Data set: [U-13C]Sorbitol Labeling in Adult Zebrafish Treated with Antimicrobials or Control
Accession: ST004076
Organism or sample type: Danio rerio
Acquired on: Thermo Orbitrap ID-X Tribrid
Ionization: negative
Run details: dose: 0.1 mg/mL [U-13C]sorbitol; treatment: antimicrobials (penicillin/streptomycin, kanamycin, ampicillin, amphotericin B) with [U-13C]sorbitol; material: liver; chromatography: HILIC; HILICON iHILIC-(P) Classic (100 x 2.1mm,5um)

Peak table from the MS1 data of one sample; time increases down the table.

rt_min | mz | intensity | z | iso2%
1.50 | 376.180 | 3.0e4 | - | -
1.50 | 476.233 | 3.0e4 | - | -
1.50 | 163.076 | 2.9e4 | - | -
1.50 | 554.346 | 2.8e4 | - | -
1.50 | 185.082 | 2.7e4 | - | -
1.50 | 112.051 | 2.6e4 | - | -
1.50 | 515.268 | 2.4e4 | - | -
1.50 | 408.206 | 2.4e4 | - | -
1.50 | 348.148 | 2.1e4 | - | -
1.50 | 496.273 | 2.1e4 | - | -
1.50 | 330.138 | 1.9e4 | - | -
1.50 | 169.087 | 1.9e4 | - | -
1.50 | 202.079 | 1.9e4 | - | -
1.50 | 380.175 | 1.9e4 | - | -
1.50 | 484.237 | 1.8e4 | - | -
1.50 | 221.082 | 1.8e4 | - | -
1.50 | 534.184 | 1.8e4 | - | -
1.50 | 262.076 | 1.8e4 | - | -
1.50 | 116.928 | 1.8e4 | - | -
1.50 | 211.098 | 1.6e4 | - | -
1.50 | 215.129 | 1.6e4 | - | -
1.50 | 278.106 | 1.6e4 | - | -
1.50 | 217.108 | 1.5e4 | - | -
1.50 | 304.122 | 1.5e4 | - | -
1.50 | 374.164 | 1.5e4 | - | -
1.50 | 418.227 | 1.4e4 | - | -
1.50 | 243.123 | 1.4e4 | - | -
1.50 | 543.262 | 1.3e4 | - | -
1.50 | 228.160 | 1.3e4 | - | -
1.50 | 384.149 | 1.1e4 | - | -
1.50 | 288.127 | 1.1e4 | - | -
1.50 | 369.228 | 1.1e4 | - | -
1.50 | 162.023 | 1.0e4 | - | -
1.50 | 79.957 | 1.0e4 | - | -
1.50 | 197.118 | 9.7e3 | - | -
1.50 | 295.155 | 7.8e3 | - | -
1.51 | 132.827 | 7.4e4 | - | -
1.51 | 545.279 | 6.4e4 | - | -
1.51 | 397.186 | 6.1e4 | 1 | -
1.51 | 207.059 | 5.3e4 | - | -
1.51 | 350.164 | 5.2e4 | - | -
1.51 | 183.102 | 4.2e4 | - | -
1.51 | 480.309 | 4.0e4 | - | -
1.51 | 199.097 | 3.8e4 | - | -
1.51 | 524.278 | 3.3e4 | - | -
1.51 | 296.096 | 2.9e4 | - | -
1.51 | 438.195 | 2.9e4 | - | -
1.51 | 133.076 | 2.5e4 | - | -
1.51 | 133.077 | 2.5e4 | - | -
1.51 | 406.191 | 2.5e4 | - | -
1.51 | 404.175 | 2.4e4 | - | -
1.51 | 376.143 | 2.4e4 | - | -
1.51 | 256.064 | 2.1e4 | - | -
1.51 | 132.951 | 1.9e4 | - | -
1.51 | 318.101 | 1.9e4 | - | -
1.51 | 203.129 | 1.9e4 | - | -
1.51 | 396.087 | 1.8e4 | - | -
1.51 | 308.154 | 1.8e4 | - | -
1.51 | 398.165 | 1.7e4 | - | -
1.51 | 237.124 | 1.6e4 | - | -
1.51 | 530.911 | 1.5e4 | - | -
1.51 | 229.144 | 1.5e4 | - | -
1.51 | 475.201 | 1.4e4 | - | -
1.51 | 146.025 | 1.3e4 | - | -
1.51 | 289.102 | 1.3e4 | - | -
1.51 | 151.043 | 1.2e4 | - | -
1.51 | 243.160 | 1.0e4 | - | -
1.51 | 245.139 | 9.1e3 | - | -
1.51 | 99.020 | 8.4e3 | - | -
1.51 | 88.040 | 8.2e3 | - | -
1.51 | 386.201 | 8.2e3 | - | -
1.51 | 295.191 | 7.5e3 | - | -
1.51 | 227.092 | 6.5e3 | - | -
1.51 | 266.588 | 5.7e4 | 2 | -
1.51 | 189.113 | 3.4e4 | - | -
1.51 | 175.097 | 2.9e4 | - | -
1.51 | 457.154 | 2.2e4 | - | -
1.51 | 304.112 | 2.0e4 | - | -
1.51 | 465.322 | 1.9e4 | - | -
1.51 | 208.065 | 1.8e4 | - | -
1.51 | 101.061 | 1.5e4 | - | -
1.51 | 265.155 | 1.2e4 | - | -
1.51 | 273.171 | 8.1e3 | - | -
1.52 | 613.303 | 2.2e4 | - | -
1.52 | 188.101 | 1.6e4 | - | -
1.52 | 283.108 | 1.4e4 | - | -
1.52 | 215.092 | 1.2e4 | - | -
1.52 | 259.580 | 1.1e4 | - | -
1.52 | 236.105 | 5.1e3 | - | -
1.53 | 143.071 | 6.9e4 | - | -
1.53 | 199.061 | 1.8e4 | - | -
1.53 | 447.260 | 9.1e3 | - | -
1.53 | 257.139 | 6.3e3 | - | -
1.53 | 82.041 | 5.9e3 | - | -
1.53 | 173.082 | 5.1e4 | - | -
1.53 | 131.071 | 2.2e4 | - | -
1.53 | 180.033 | 1.9e4 | - | -
1.53 | 155.071 | 1.8e4 | - | -
1.53 | 238.075 | 7.0e3 | - | -
1.53 | 192.066 | 4.1e3 | - | -
1.54 | 96.970 | 1.6e4 | - | -
1.54 | 178.051 | 8.4e3 | - | -
1.54 | 161.082 | 7.8e3 | - | -
1.54 | 218.006 | 5.6e3 | - | -
1.54 | 189.076 | 5.0e3 | - | -
1.54 | 144.045 | 4.8e3 | - | -
1.54 | 134.865 | 4.6e3 | - | -
1.54 | 114.936 | 4.3e3 | - | -
1.54 | 196.025 | 3.4e3 | - | -
1.55 | 169.098 | 9.0e3 | - | -
1.55 | 297.076 | 8.0e3 | - | -
1.55 | 134.866 | 5.3e3 | - | -
1.55 | 154.087 | 4.9e3 | - | -
1.55 | 156.998 | 3.8e3 | - | -
1.55 | 158.082 | 3.1e3 | - | -
1.56 | 174.956 | 3.5e4 | - | -
1.56 | 201.025 | 1.9e4 | - | -
1.56 | 180.030 | 1.9e4 | - | -
1.56 | 147.946 | 6.4e3 | - | -
1.56 | 149.944 | 2.8e3 | - | -
1.56 | 159.066 | 1.5e4 | - | -
1.56 | 171.066 | 1.4e4 | - | -
1.56 | 147.030 | 8.9e3 | - | -
1.56 | 132.868 | 8.2e3 | - | -
1.56 | 161.045 | 5.2e3 | - | -
1.56 | 143.021 | 4.7e3 | - | -
1.56 | 119.040 | 3.9e3 | - | -
1.56 | 155.035 | 3.8e3 | - | -
1.57 | 125.900 | 9.9e3 | - | -
1.57 | 138.019 | 4.2e3 | - | -
1.57 | 173.045 | 4.1e3 | - | -
1.57 | 553.282 | 4.0e3 | 1 | -
1.58 | 123.902 | 3.1e4 | - | -
1.58 | 114.936 | 5.1e3 | - | -
1.58 | 156.998 | 4.8e3 | - | -
1.58 | 136.891 | 2.8e3 | - | -
1.59 | 155.004 | 3.2e3 | - | -
1.59 | 96.976 | 2.8e3 | - | -
1.61 | 118.993 | 8.4e3 | - | -
1.61 | 116.929 | 4.4e3 | - | -
1.61 | 201.078 | 2.7e3 | - | -
1.63 | 199.062 | 3.1e3 | - | -
1.63 | 106.041 | 2.9e3 | - | -
1.63 | 228.133 | 2.8e3 | - | -
1.69 | 157.126 | 2.9e3 | - | -
1.70 | 103.040 | 4.7e4 | 1 | -
1.70 | 121.029 | 1.8e4 | - | -
1.70 | 127.015 | 8.5e3 | - | -
1.70 | 119.032 | 3.8e3 | - | -
1.71 | 83.025 | 1.7e4 | - | -
1.71 | 101.024 | 1.1e4 | - | -
1.72 | 75.009 | 5.3e3 | - | -
1.73 | 175.061 | 1.5e4 | - | -
1.73 | 102.056 | 2.6e3 | - | -
1.74 | 111.020 | 3.3e3 | - | -
1.75 | 146.966 | 3.4e4 | - | -
1.76 | 174.957 | 4.4e3 | - | -
1.77 | 156.998 | 4.5e3 | - | -
1.79 | 134.894 | 1.1e4 | - | -
1.79 | 180.033 | 4.7e3 | - | -
1.80 | 73.029 | 3.1e4 | - | -
1.80 | 130.087 | 1.9e4 | - | -
1.80 | 141.013 | 3.6e3 | - | -
1.80 | 175.098 | 2.6e3 | - | -
1.82 | 101.025 | 6.1e3 | - | -
1.82 | 147.030 | 4.2e3 | - | -
1.85 | 114.936 | 2.7e3 | - | -
1.86 | 127.001 | 6.1e3 | - | -
1.86 | 141.013 | 2.7e3 | - | -
1.88 | 130.087 | 1.6e4 | - | -
1.89 | 102.056 | 2.9e3 | - | -
1.91 | 118.993 | 9.5e3 | - | -
1.91 | 616.277 | 4.2e3 | - | -
1.91 | 865.579 | 3.8e3 | - | -
1.92 | 356.171 | 2.1e4 | - | -
1.92 | 147.029 | 4.8e3 | - | -
1.92 | 589.258 | 4.0e3 | - | -
1.92 | 75.009 | 4.0e3 | - | -
1.92 | 258.000 | 3.8e3 | - | -
1.92 | 273.075 | 3.2e3 | - | -
1.92 | 639.353 | 3.1e3 | - | -
1.93 | 612.334 | 8.2e3 | 1 | 34
1.93 | 130.957 | 3.9e3 | - | -
1.93 | 850.597 | 3.0e3 | - | -
1.94 | 99.020 | 4.5e3 | - | -
1.94 | 95.980 | 4.2e3 | - | -
1.94 | 116.973 | 3.4e3 | - | -
1.94 | 219.175 | 3.2e3 | - | -
1.94 | 382.196 | 3.0e3 | - | -
1.94 | 143.991 | 1.1e4 | - | -
1.94 | 327.233 | 6.3e3 | - | -
1.94 | 175.097 | 5.8e3 | - | -
1.94 | 85.999 | 4.7e3 | - | -
1.94 | 255.087 | 4.5e3 | - | -
1.95 | 156.991 | 3.1e4 | - | -
1.95 | 174.956 | 9.4e3 | - | -
1.95 | 113.061 | 8.3e3 | - | -
1.95 | 243.011 | 6.6e3 | - | -
1.95 | 105.019 | 6.2e3 | - | -
1.95 | 553.282 | 5.3e3 | - | -
1.95 | 355.187 | 4.3e3 | - | -
1.95 | 114.936 | 4.1e3 | - | -
1.95 | 135.971 | 4.1e3 | - | -
1.95 | 88.041 | 3.8e3 | - | -
1.95 | 108.996 | 3.8e3 | - | -
1.95 | 176.983 | 3.7e3 | - | -
1.95 | 114.935 | 3.7e3 | - | -
1.95 | 174.898 | 3.6e3 | - | -
1.95 | 539.324 | 3.4e3 | - | -
1.95 | 185.045 | 3.2e3 | - | -
1.95 | 130.059 | 3.1e3 | - | -
1.96 | 78.959 | 5.1e4 | - | -
1.96 | 76.970 | 2.1e4 | - | -
1.96 | 100.934 | 1.7e4 | - | -
1.96 | 130.944 | 1.4e4 | - | -
1.96 | 147.030 | 7.2e3 | - | -
1.96 | 357.174 | 4.4e3 | - | -
1.96 | 304.112 | 4.3e3 | - | -
1.96 | 228.132 | 3.3e3 | - | -
1.96 | 72.993 | 3.3e3 | - | -
1.96 | 406.128 | 3.1e3 | - | -
1.97 | 864.576 | 7.9e3 | - | -
1.97 | 166.054 | 7.8e3 | - | -
1.97 | 185.118 | 6.5e3 | - | -
1.97 | 115.077 | 6.1e3 | - | -
1.97 | 818.592 | 5.4e3 | 1 | -
1.97 | 172.901 | 4.8e3 | - | -
1.97 | 169.014 | 3.9e3 | - | -
1.97 | 742.388 | 3.2e3 | - | -
1.97 | 280.085 | 3.1e3 | - | -
1.97 | 512.268 | 3.0e3 | - | -
1.97 | 177.040 | 3.0e3 | - | -
1.97 | 438.195 | 2.9e3 | - | -
1.97 | 613.303 | 4.0e4 | 1 | 8
1.97 | 444.199 | 5.2e3 | - | -
1.97 | 329.152 | 4.4e3 | - | -
1.97 | 247.088 | 3.9e3 | - | -
1.97 | 444.091 | 3.9e3 | - | -
1.97 | 123.021 | 3.6e3 | - | -
1.97 | 172.098 | 3.1e3 | - | -
1.97 | 217.008 | 3.1e3 | - | -
1.97 | 196.025 | 2.8e3 | - | -
1.97 | 475.201 | 2.7e3 | - | -
1.97 | 342.138 | 2.7e3 | - | -
1.98 | 143.035 | 3.2e4 | - | -
1.98 | 180.033 | 3.2e4 | - | -
1.98 | 172.958 | 2.7e4 | - | -
1.98 | 174.956 | 1.1e4 | - | -
1.98 | 232.979 | 9.1e3 | - | -
1.98 | 153.473 | 8.2e3 | - | -
1.98 | 88.004 | 7.4e3 | - | -
1.98 | 218.006 | 6.2e3 | - | -
1.98 | 262.111 | 4.2e3 | - | -
1.98 | 99.006 | 4.0e3 | - | -
1.98 | 237.124 | 3.9e3 | - | -
1.98 | 282.252 | 3.7e3 | - | -
1.98 | 318.102 | 3.5e3 | - | -
1.98 | 546.319 | 3.3e3 | - | -
1.98 | 95.025 | 3.1e3 | - | -
1.98 | 92.025 | 2.6e3 | - | -
1.99 | 234.080 | 3.0e4 | - | -
1.99 | 228.033 | 1.1e4 | - | -
1.99 | 348.112 | 1.1e4 | 1 | -
1.99 | 115.040 | 9.3e3 | - | -
1.99 | 397.187 | 8.7e3 | - | -
1.99 | 189.113 | 6.0e3 | - | -
1.99 | 232.924 | 4.4e3 | - | -
1.99 | 358.133 | 3.6e3 | - | -
1.99 | 260.059 | 2.9e3 | - | -
1.99 | 220.996 | 2.9e3 | - | -
1.99 | 298.112 | 2.7e3 | - | -
2.00 | 531.324 | 6.1e4 | - | -
2.00 | 348.102 | 3.1e4 | - | -
2.00 | 201.025 | 1.3e4 | - | -
2.00 | 545.279 | 1.0e4 | 1 | -
2.00 | 298.156 | 5.4e3 | - | -
2.00 | 147.066 | 4.6e3 | - | -
2.00 | 188.101 | 4.3e3 | - | -
2.00 | 203.092 | 3.6e3 | - | -
2.01 | 121.031 | 1.9e4 | - | -
2.01 | 207.059 | 1.0e4 | 1 | -
2.01 | 531.258 | 8.6e3 | - | -
2.01 | 320.154 | 5.2e3 | - | -
2.01 | 362.128 | 4.3e3 | - | -
2.01 | 173.045 | 4.3e3 | - | -
2.01 | 296.096 | 3.9e3 | - | -
2.01 | 127.040 | 3.9e3 | - | -
2.01 | 629.277 | 3.8e3 | - | -
2.01 | 406.190 | 3.4e3 | - | -
2.01 | 524.277 | 2.9e3 | - | -
2.01 | 417.322 | 2.8e4 | - | -
2.01 | 180.030 | 2.3e4 | - | -
2.01 | 136.991 | 1.3e4 | - | -
2.01 | 201.113 | 7.7e3 | - | -
2.01 | 228.080 | 6.2e3 | - | -
2.01 | 208.064 | 5.0e3 | - | -
2.01 | 518.288 | 4.8e3 | - | -
2.01 | 241.072 | 4.2e3 | - | -
2.01 | 378.159 | 4.2e3 | - | -
2.01 | 113.024 | 4.1e3 | - | -
2.01 | 260.096 | 3.5e3 | - | -
2.01 | 267.586 | 3.4e3 | - | -
2.01 | 406.129 | 3.3e3 | - | -
2.01 | 695.305 | 2.9e3 | - | -
2.02 | 248.973 | 3.6e4 | - | -
2.02 | 151.043 | 3.3e4 | - | -
2.02 | 284.267 | 1.7e4 | - | -
2.02 | 128.035 | 1.5e4 | - | -
2.02 | 223.020 | 1.2e4 | - | -
2.02 | 173.423 | 9.6e3 | - | -
2.02 | 169.017 | 9.4e3 | - | -
2.02 | 279.232 | 7.1e3 | - | -
2.02 | 102.056 | 6.7e3 | - | -
2.02 | 480.310 | 5.5e3 | - | -
2.02 | 836.523 | 4.6e3 | 1 | -
2.02 | 78.919 | 4.1e3 | - | -
2.02 | 120.035 | 4.0e3 | - | -
2.02 | 816.576 | 3.8e3 | - | -
2.02 | 119.040 | 3.5e3 | - | -
2.02 | 543.299 | 3.5e3 | - | -
2.02 | 376.180 | 3.4e3 | - | -
2.02 | 496.274 | 3.4e3 | - | -
2.02 | 110.036 | 3.0e3 | - | -
2.03 | 270.101 | 5.3e4 | - | -
2.03 | 121.031 | 1.8e4 | - | -
2.03 | 241.144 | 1.4e4 | - | -
2.03 | 169.098 | 1.1e4 | - | -
2.03 | 548.298 | 1.1e4 | - | -
2.03 | 390.294 | 7.7e3 | - | -
2.03 | 135.945 | 6.9e3 | - | -
2.03 | 834.507 | 6.9e3 | - | -
2.03 | 128.010 | 6.0e3 | - | -
2.03 | 376.144 | 5.9e3 | - | -
2.03 | 248.581 | 5.6e3 | - | -
2.03 | 256.065 | 4.5e3 | - | -
2.03 | 235.084 | 4.1e3 | - | -
2.03 | 236.105 | 4.1e3 | - | -
2.03 | 308.117 | 3.9e3 | - | -
2.03 | 530.911 | 2.8e3 | - | -
2.03 | 532.353 | 2.8e3 | - | -
2.04 | 146.025 | 1.2e4 | - | -
2.04 | 267.090 | 1.2e4 | - | -
2.04 | 379.252 | 8.6e3 | - | -
2.04 | 117.020 | 7.1e3 | - | -
2.04 | 774.543 | 6.5e3 | - | -
2.04 | 259.580 | 5.7e3 | - | -
2.04 | 138.019 | 5.4e3 | - | -
2.04 | 353.162 | 4.6e3 | - | -
2.04 | 183.992 | 4.4e3 | - | -
2.04 | 234.976 | 3.8e3 | - | -
2.04 | 137.940 | 3.5e3 | - | -
2.04 | 222.080 | 3.3e3 | - | -
2.04 | 454.227 | 2.7e3 | - | -
2.04 | 156.001 | 3.1e4 | - | -
2.04 | 155.005 | 2.1e4 | - | -
2.04 | 227.201 | 1.1e4 | - | -
2.04 | 116.930 | 9.4e3 | - | -
2.04 | 135.030 | 6.1e3 | - | -
2.04 | 350.164 | 6.0e3 | - | -
2.04 | 80.974 | 5.4e3 | - | -
2.04 | 72.993 | 4.6e3 | - | -
2.04 | 87.045 | 4.6e3 | - | -
2.04 | 269.248 | 4.0e3 | - | -
2.04 | 365.183 | 3.3e3 | - | -
2.04 | 414.196 | 3.2e3 | - | -
2.04 | 239.119 | 2.9e3 | - | -
2.05 | 791.542 | 3.4e4 | 1 | -
2.05 | 245.048 | 1.7e4 | - | -
2.05 | 199.170 | 1.0e4 | - | -
2.05 | 233.154 | 7.6e3 | - | -
2.05 | 770.513 | 5.6e3 | 1 | -
2.05 | 380.174 | 4.3e3 | - | -
2.05 | 340.099 | 3.8e3 | - | -
2.05 | 221.072 | 3.4e3 | - | -
2.05 | 201.076 | 3.2e3 | - | -
2.06 | 256.236 | 2.3e4 | - | -
2.06 | 378.232 | 5.6e3 | - | -
2.06 | 123.980 | 4.3e3 | - | -
2.06 | 348.185 | 4.0e3 | - | -
2.06 | 835.511 | 3.8e3 | - | -
2.06 | 404.175 | 3.8e3 | - | -
2.06 | 229.144 | 3.3e3 | - | -
2.06 | 201.149 | 3.1e3 | - | -
2.06 | 150.002 | 2.9e3 | - | -
2.07 | 156.998 | 2.0e4 | - | -
2.07 | 170.997 | 7.0e3 | - | -
2.07 | 132.923 | 6.6e3 | - | -
2.07 | 112.988 | 6.2e3 | - | -
2.07 | 146.046 | 5.3e3 | - | -
2.07 | 773.532 | 4.4e3 | - | -
2.07 | 99.045 | 4.3e3 | - | -
2.07 | 123.021 | 4.3e3 | - | -
2.07 | 491.015 | 3.7e3 | - | -
2.07 | 134.895 | 3.4e3 | - | -
2.07 | 213.076 | 2.8e3 | - | -
2.08 | 147.030 | 1.0e4 | - | -
2.08 | 516.280 | 8.1e3 | - | -
2.08 | 116.035 | 6.5e3 | - | -
2.08 | 259.088 | 5.7e3 | - | -
2.08 | 118.918 | 4.2e3 | - | -
